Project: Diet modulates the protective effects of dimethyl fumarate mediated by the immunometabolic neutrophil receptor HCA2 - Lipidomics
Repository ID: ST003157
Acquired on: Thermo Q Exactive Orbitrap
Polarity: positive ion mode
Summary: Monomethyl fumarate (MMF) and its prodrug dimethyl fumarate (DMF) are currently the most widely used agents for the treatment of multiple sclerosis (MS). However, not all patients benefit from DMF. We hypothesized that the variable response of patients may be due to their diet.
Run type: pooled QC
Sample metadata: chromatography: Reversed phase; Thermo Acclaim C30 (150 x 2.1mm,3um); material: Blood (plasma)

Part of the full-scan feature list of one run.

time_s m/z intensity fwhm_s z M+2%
1176 1643.410 2.1e6 12 1 60
1176 861.693 1.3e6 13 1 -
1176 711.566 8.9e5 15 1 -
1176 706.612 7.6e5 15 - -
1176 831.725 4.5e5 29 - -
1176 862.745 3.8e5 24 - -
1178 1572.333 7.3e6 13 1 57
1178 1700.392 7.0e6 13 1 -
1178 1598.348 6.8e6 13 1 55
1178 903.742 6.2e6 13 1 22
1178 932.767 5.5e6 13 1 -
1178 1624.360 5.4e6 17 1 68
1178 602.521 5.1e6 13 - -
1178 906.753 4.7e6 10 1 -
1178 924.780 4.5e6 11 - -
1178 962.790 2.8e6 13 1 -
1178 1567.378 2.8e6 10 1 55
1178 801.696 2.7e6 10 1 -
1178 839.652 2.7e6 11 1 21
1178 1721.455 2.6e6 11 1 -
1178 1695.440 2.4e6 10 1 -
1178 1593.395 2.2e6 10 1 -
1178 1750.406 2.2e6 26 1 -
1178 1670.427 2.0e6 10 1 -
1178 860.741 1.3e6 15 - -
1178 911.708 8.8e5 29 1 -
1178 1129.685 7.9e5 25 - -
1178 1771.474 7.6e5 10 - -
1178 775.680 7.1e5 13 - -
1178 1848.506 6.7e5 11 - -
1178 965.798 3.9e5 13 - -
1181 1726.408 7.8e6 13 1 -
1181 941.697 5.8e6 13 1 -
1181 1001.753 4.9e6 32 1 -
1181 1776.423 3.0e6 11 1 -
1181 1878.471 2.6e6 13 1 -
1181 958.784 1.6e6 31 1 -
1181 1823.503 1.5e6 18 1 -
1181 937.723 1.4e6 13 1 -
1181 1012.805 1.2e6 11 - -
1181 1874.520 1.2e6 13 - -
1181 664.456 3.9e5 29 - -
1181 338.340 2.4e5 31 - -
1184 1752.425 6.0e6 11 1 -
1184 1651.381 5.5e6 13 1 20
1184 1828.455 4.1e6 22 1 -
1184 1802.440 3.4e6 13 1 -
1184 991.713 3.1e6 13 1 80
1184 863.690 2.3e6 13 - -
1184 1853.459 1.3e6 13 - -
1184 1747.471 1.2e6 22 1 -
1184 1798.490 1.0e6 11 - -
1184 1043.724 9.9e5 11 - -
1184 545.455 7.2e5 22 - -
1184 918.807 6.3e5 40 - -
1186 891.682 3.4e6 9 1 -
1186 827.711 3.2e6 14 1 22
1186 912.774 2.1e6 9 - -
1186 865.666 1.9e6 11 - -
1186 621.487 9.8e5 14 - -
1189 1728.423 8.1e6 25 1 -
1189 1697.451 1.4e6 22 1 -
1192 917.697 9.6e6 11 1 29
1192 896.862 6.7e6 11 1 23
1192 896.697 6.1e6 14 1 -
1192 938.790 5.9e6 11 1 -
1192 969.713 5.3e6 16 1 -
1192 1723.470 2.8e6 19 1 -
1192 1173.673 1.9e6 9 - -
1192 1105.684 1.8e6 14 1 -
1192 571.470 1.7e6 17 1 -
1192 897.654 1.5e6 19 - -
1192 682.612 1.2e6 11 - -
1192 1664.397 1.2e6 11 1 -
1192 959.684 1.0e6 14 1 -
1192 1241.661 9.1e5 16 - -
1192 887.709 9.0e5 32 - -
1192 617.513 7.3e5 9 - -
1192 1037.700 7.2e5 11 - -
1192 967.808 5.8e5 14 - -
1195 780.707 7.4e6 11 1 16
1195 882.753 6.1e6 17 1 -
1195 1749.486 5.6e6 17 1 -
1195 754.690 5.4e6 11 1 12
1195 909.773 4.8e6 28 - -
1195 937.793 3.2e6 11 - -
1195 649.518 2.8e6 27 - -
1195 785.661 1.9e6 14 1 -
1195 914.778 1.8e6 14 - -
1195 897.891 1.6e6 16 - -
1195 759.646 1.5e6 14 1 -
1195 913.723 1.4e6 22 1 -
1195 1027.772 1.3e6 19 1 -
1195 888.764 1.1e6 19 1 -
1195 563.503 9.2e5 9 - -
1195 984.798 8.5e5 28 1 -
1195 537.487 8.4e5 17 - -
1195 1690.409 7.1e5 22 - -
1195 509.455 6.6e5 17 - -
1195 987.703 6.2e5 16 - -
1195 1014.816 5.7e5 27 - -
1195 1741.427 3.7e5 17 - -
1198 1825.517 7.9e6 11 1 68
1198 1799.504 7.9e6 11 1 -
1198 647.502 6.6e6 13 1 -
1198 854.730 6.0e6 22 1 -
1198 806.722 5.6e6 16 1 -
1198 1849.519 3.1e6 19 1 -
1198 1019.728 2.3e6 11 1 -
1198 1773.488 2.1e6 25 1 -
1198 987.811 1.8e6 19 - -
1198 871.845 1.1e6 22 - -
1198 1906.502 9.9e5 16 1 100
1198 871.686 9.0e5 19 - -
1198 888.712 8.1e5 19 - -
1198 1010.703 7.2e5 11 - -
1198 535.471 6.6e5 22 - -
1198 1291.678 5.3e5 16 - -
1198 864.762 4.1e5 14 - -
1200 832.737 6.8e6 16 1 -
1200 1854.469 6.0e6 13 1 107
1200 967.713 5.7e6 13 1 -
1200 1880.488 4.4e6 13 1 103
1200 988.805 2.9e6 16 1 25
1200 1875.532 2.4e6 8 1 97
1200 920.695 2.2e6 16 - -
1200 811.676 1.4e6 13 1 -
1200 1155.700 1.1e6 11 - -
1203 837.693 1.4e6 19 1 -
1203 1716.428 9.8e5 11 1 -
1203 913.778 8.4e5 25 - -
1203 1766.441 5.3e5 19 1 -
1206 1003.770 9.4e6 11 1 23
1206 863.709 7.9e6 11 1 -
1206 889.725 5.6e6 16 1 -
1206 561.487 2.0e6 13 - -
1206 1742.441 1.3e6 11 - -
1209 1833.492 9.8e6 14 - -
1209 943.712 5.8e6 19 1 -
1209 1075.915 2.0e6 22 1 -
1209 1859.503 1.7e6 38 - -
1209 1768.459 1.5e6 11 - -
1209 939.741 1.2e6 16 - -
1209 1884.510 1.1e6 16 1 -
1211 1725.488 9.3e6 14 1 -
1211 1801.519 7.6e6 11 1 -
1211 934.783 7.5e6 19 1 -
1211 908.768 7.4e6 28 - -
1211 1653.399 7.2e6 11 - -
1211 1828.539 6.8e6 11 - -
1211 1647.442 5.1e6 11 1 -
1211 626.521 4.8e6 22 - -
1211 995.730 3.8e6 11 1 -
1211 964.806 3.0e6 27 - -
1211 963.808 2.8e6 14 - -
1211 1049.896 1.8e6 19 - -
1211 1878.548 1.5e6 19 - -
1211 1853.540 1.5e6 24 - -
1211 893.685 1.5e6 8 - -
1211 1131.703 1.5e6 11 - -
1211 652.537 1.2e6 17 - -
1211 966.811 1.0e6 16 - -
1214 467.408 6.1e6 11 - -
1214 960.799 3.3e6 17 1 -
1217 1024.830 8.3e6 16 1 -
1217 1751.503 7.0e6 16 1 -
1217 829.728 6.7e6 11 1 -
1217 890.778 1.0e6 11 - -
1222 1829.550 6.3e6 14 1 107
1222 940.805 5.5e6 19 - -
1222 919.712 5.3e6 25 - -
1222 914.790 5.0e6 14 - -
1222 945.713 4.1e6 16 - -
1222 916.798 1.4e6 22 - -
1225 1834.503 6.4e6 16 1 -
1225 649.518 5.8e6 13 1 -
1225 893.700 5.2e6 16 1 -
1225 1854.553 1.6e6 22 1 -
1225 969.729 1.4e6 16 - -
1225 962.701 1.2e6 16 - -
1225 1081.685 1.2e6 14 - -
1225 663.453 8.8e5 47 - -
1227 1860.516 2.6e6 16 1 -
1227 1689.490 1.8e6 8 1 -
1227 915.742 1.5e6 19 - -
1227 535.471 1.3e6 11 - -
1230 936.799 8.0e6 25 1 -
1230 782.723 7.2e6 14 1 -
1230 979.769 6.4e6 36 1 -
1230 839.709 5.1e6 14 1 -
1230 563.503 4.4e6 14 - -
1230 1720.458 4.2e6 11 1 73
1230 561.487 3.5e6 14 - -
1230 1006.791 3.0e6 11 - -
1230 1695.447 2.3e6 11 1 -
1230 1797.490 1.9e6 11 - -
1233 891.741 8.4e6 11 1 -
1233 1772.488 3.9e6 8 - -
1233 587.503 3.3e6 11 - -
1233 966.819 3.0e6 11 - -
1233 1748.482 3.0e6 11 - -
1233 589.519 2.9e6 14 - -
1233 997.741 2.5e6 11 1 -
1233 1857.576 2.3e6 16 - -
1233 537.487 1.7e6 17 - -
1233 654.552 8.9e5 11 - -
1236 1832.572 9.4e6 11 1 -
1236 928.811 8.4e6 11 - -
1236 981.784 5.4e6 17 1 -
1236 1077.927 5.2e6 25 1 -
1236 651.534 5.2e6 22 1 -
1236 1026.847 5.0e6 17 1 -
1236 1051.912 4.2e6 25 1 -
1236 1767.532 2.4e6 14 1 77
1236 917.756 2.3e6 25 - -
1236 1800.512 1.7e6 11 - -
1239 1741.515 8.0e6 11 1 66
1239 1703.503 4.5e6 9 - -
1239 962.815 3.2e6 14 - -
1241 1632.429 9.4e6 8 1 -
1241 521.456 6.3e6 14 - -
1241 1687.468 5.2e6 11 - -
1244 1813.521 6.7e6 22 - -
1244 916.808 6.0e6 11 1 -
1244 801.691 5.3e6 19 1 -
1244 495.440 4.7e6 13 - -
1244 1834.583 3.1e6 16 - -
1244 954.828 2.8e6 17 - -
1244 1695.525 1.6e6 16 - -
1247 874.901 5.8e6 16 - -
1247 942.822 3.7e6 19 1 -
1249 1002.844 8.1e6 33 1 -
1249 629.549 6.9e6 16 - -
1249 895.717 5.2e6 13 1 -
1249 947.725 4.7e6 13 - -
1249 973.740 3.0e6 22 1 -
1252 938.816 8.3e6 24 1 -
1252 1814.532 8.2e6 16 1 76
1252 1720.537 5.6e6 16 1 -
1252 1745.556 5.0e6 8 1 -
1252 1835.592 3.7e6 16 - -
1252 921.725 3.4e6 25 1 -
1252 964.833 2.8e6 22 1 -
1252 1028.859 2.6e6 25 1 -
1255 563.503 9.0e6 11 - -
1255 589.518 8.7e6 11 1 -
1255 909.792 7.8e6 11 - -
1255 1840.548 4.4e6 22 1 64
1255 653.551 3.8e6 11 - -
1257 1004.862 6.2e6 18 1 -
1257 754.728 6.0e6 11 - -
1257 984.808 4.0e6 11 - -
1257 780.744 2.4e6 11 - -
1260 702.618 4.8e6 11 - -
1260 537.524 2.9e6 13 - -
1263 918.822 8.2e6 10 - -
1263 902.910 8.1e6 16 1 -
1263 940.831 7.8e6 16 1 -
1263 1600.406 7.7e6 10 - -
1263 1812.602 2.4e6 16 1 -
1263 967.849 1.5e6 24 - -
1265 1361.187 8.5e6 13 - -
1265 885.792 6.4e6 13 - -
1265 1552.326 4.1e6 8 - -
1265 975.760 3.5e6 13 - -
1265 944.841 3.1e6 10 1 -
1265 903.700 2.2e6 10 - -
1268 1529.327 9.2e6 8 - -
1268 1523.368 7.7e6 8 1 60
1268 949.746 4.2e6 13 1 -
1268 1079.945 4.1e6 27 1 -
1268 897.731 3.9e6 19 1 -
1268 1819.573 2.7e6 10 - -
1268 932.847 2.4e6 10 - -
1268 911.804 2.4e6 21 - -
1271 728.635 6.8e6 8 - -
1271 960.804 4.6e6 14 - -
1271 966.847 1.5e6 14 - -
1273 690.569 9.5e6 11 - -
1273 259.242 5.7e6 16 - -
1273 591.535 4.8e6 14 1 -
1273 369.320 3.1e6 19 - -
1273 305.247 2.8e6 17 - -
1276 1346.176 9.2e6 11 1 62
1276 896.775 6.7e6 16 1 -
1276 895.771 5.9e6 11 - -
1276 273.257 4.9e6 11 - -
1276 340.796 4.3e6 11 - -
1276 341.047 3.9e6 11 - -
1276 869.759 2.6e6 11 1 -
1276 921.790 2.2e6 11 - -
1276 565.518 2.2e6 11 - -
1276 711.547 1.5e6 11 - -
1276 2713.322 1.5e6 11 1 -
1276 969.866 1.3e6 14 - -
1276 271.241 1.1e6 22 - -
1279 537.524 7.3e6 14 1 -
1279 898.786 6.3e6 11 - -
1279 808.774 6.0e6 11 - -
1279 860.807 4.9e6 11 - -
1279 1325.192 3.8e6 14 - -
1279 922.787 3.0e6 14 - -
1279 1006.882 2.8e6 17 1 -
1282 1351.204 9.6e6 11 1 90
1282 886.823 8.4e6 8 1 -
1282 834.791 6.0e6 11 - -
1282 1393.238 5.6e6 14 - -
1282 599.504 1.1e6 31 - -
1284 676.610 6.3e6 22 - -
1284 961.819 5.1e6 11 - -
1284 678.619 4.5e6 11 - -
1287 1988.785 3.1e6 8 - -
1287 1275.167 2.1e6 17 - -
1290 1915.769 9.2e6 8 - -
1290 1916.702 7.8e6 17 - -
1290 369.327 7.4e6 14 1 -
1290 372.360 6.5e6 11 - -
1290 1246.149 6.3e6 14 1 45
1290 257.226 5.9e6 14 1 -
1290 2614.381 5.3e6 8 1 -
1290 1316.076 5.2e6 8 - -
1290 259.242 4.9e6 14 1 -
1290 313.288 4.8e6 14 - -
1290 328.796 4.2e6 11 - -
1290 2617.334 1.9e6 11 1 -
1290 327.304 1.7e6 22 - -
1290 261.257 1.7e6 25 - -
1290 386.377 1.3e6 17 - -
1290 671.632 1.2e6 11 - -
1293 1859.722 6.5e6 11 1 -
1293 674.582 4.0e6 11 - -
1293 1919.718 3.5e6 17 - -
1293 614.586 2.9e6 11 - -
1296 591.571 8.7e6 17 1 -
1296 898.786 8.1e6 14 - -
1296 1043.953 7.8e6 11 1 29
1296 944.863 7.7e6 14 1 -
1296 872.772 6.6e6 11 - -
1296 848.770 6.6e6 14 - -
1296 1994.751 6.2e6 11 1 -
1296 866.817 5.6e6 11 1 -
1296 723.604 5.5e6 14 1 -
1296 563.540 5.1e6 14 1 -
1296 924.802 3.5e6 17 - -
1296 1394.252 2.1e6 20 - -
1296 923.801 2.1e6 8 - -
1296 2015.812 2.1e6 14 1 -
1296 938.855 2.0e6 20 1 -
1296 856.812 1.1e6 17 - -
1296 663.454 1.1e6 99 - -
1296 996.892 9.6e5 14 - -
1298 685.589 9.5e6 12 1 -
1298 537.524 7.1e6 11 1 -
1298 589.555 6.9e6 11 1 -
1298 970.880 6.7e6 11 1 -
1298 867.778 6.5e6 14 1 -
1298 1372.188 6.5e6 11 1 55
1298 1979.810 6.3e6 8 - -
1298 1953.796 5.0e6 8 1 -
1298 815.745 4.6e6 12 - -
1298 893.793 3.5e6 12 - -
1298 841.761 3.5e6 11 1 -
1298 1927.781 2.7e6 8 1 -
1298 2005.821 2.2e6 8 - -
1298 2020.771 2.0e6 17 - -
1298 1925.773 1.8e6 17 - -
1301 914.853 7.1e6 12 1 -
1301 607.566 4.5e6 12 1 -
1301 633.581 3.4e6 23 - -
1301 919.809 2.3e6 12 - -
1301 1008.893 1.8e6 31 1 -
1304 963.835 9.5e6 14 1 -
1304 695.653 7.5e6 12 1 -
1304 1359.254 2.4e6 23 - -
1304 1010.910 1.8e6 20 - -
1304 659.597 1.8e6 25 1 -
1304 661.613 1.1e6 23 - -
1307 946.879 6.0e6 17 1 -
1307 920.863 5.9e6 15 1 -
1307 989.849 3.0e6 15 1 -
1307 1942.801 2.0e6 20 - -
1307 951.834 8.8e5 15 - -
1310 1346.249 9.0e6 17 1 31
1310 674.671 6.4e6 11 - -
1310 972.895 5.1e6 15 1 -
1310 894.848 3.1e6 15 1 -
1310 1968.817 2.6e6 12 - -
1310 643.601 2.3e6 15 - -
1310 832.811 1.7e6 15 - -
1310 966.885 1.0e6 23 - -
1313 287.273 4.8e6 11 - -
1313 566.558 4.7e6 14 - -
1313 651.607 4.4e6 20 1 -
1313 737.695 3.8e6 14 1 -
1313 942.884 3.6e6 26 1 -
1313 869.793 3.1e6 17 - -
1313 257.226 2.8e6 11 - -
1313 259.242 2.8e6 20 - -
1313 313.288 2.5e6 11 - -
1313 301.288 9.9e5 11 - -
